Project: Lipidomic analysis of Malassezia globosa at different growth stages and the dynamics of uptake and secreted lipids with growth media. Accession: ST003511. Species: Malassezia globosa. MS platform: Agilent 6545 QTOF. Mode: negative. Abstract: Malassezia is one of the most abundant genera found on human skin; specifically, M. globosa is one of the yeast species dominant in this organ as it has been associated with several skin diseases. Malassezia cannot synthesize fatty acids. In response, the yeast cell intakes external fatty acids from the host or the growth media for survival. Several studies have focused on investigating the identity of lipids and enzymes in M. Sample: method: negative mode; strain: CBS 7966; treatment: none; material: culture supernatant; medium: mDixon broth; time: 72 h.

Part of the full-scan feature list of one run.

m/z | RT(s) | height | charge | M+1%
471.252 | 71 | 1.7e3 | 1 | 51
169.833 | 71 | 1.3e3 | - | -
172.830 | 72 | 1.5e3 | - | -
168.836 | 72 | 1.4e3 | - | -
125.899 | 72 | 2.3e3 | - | -
107.025 | 72 | 1.2e3 | - | -
969.007 | 72 | 9.2e2 | - | -
113.004 | 72 | 8.9e2 | - | -
327.218 | 73 | 1.5e3 | - | -
802.496 | 73 | 1.3e3 | 1 | 55
283.193 | 73 | 1.1e3 | - | -
430.298 | 73 | 2.3e3 | - | -
925.616 | 73 | 2.2e3 | 1 | 65
287.223 | 73 | 1.5e3 | - | -
942.635 | 73 | 1.4e3 | 1 | 37
882.598 | 73 | 1.1e3 | 1 | 48
910.580 | 73 | 9.9e2 | - | -
326.189 | 74 | 2.2e3 | - | -
856.596 | 74 | 1.8e3 | - | -
857.600 | 74 | 1.6e3 | - | -
259.192 | 74 | 1.5e3 | - | -
104.997 | 74 | 1.5e3 | - | -
534.345 | 74 | 1.4e3 | - | -
495.296 | 74 | 2.3e3 | - | -
748.493 | 74 | 2.2e3 | 1 | 39
595.294 | 74 | 1.8e3 | - | -
1267.820 | 74 | 1.5e3 | - | -
568.291 | 74 | 1.5e3 | - | -
312.173 | 74 | 1.4e3 | - | -
566.297 | 74 | 1.2e3 | - | -
475.269 | 74 | 1.9e3 | - | -
496.298 | 74 | 1.7e3 | - | -
545.292 | 74 | 1.6e3 | 1 | 46
493.297 | 74 | 1.3e3 | - | -
541.283 | 74 | 1.3e3 | - | -
520.297 | 74 | 1.2e3 | - | -
353.202 | 74 | 1.1e3 | - | -
570.294 | 74 | 1.1e3 | - | -
404.509 | 74 | 1.0e3 | - | -
735.481 | 74 | 9.8e2 | - | -
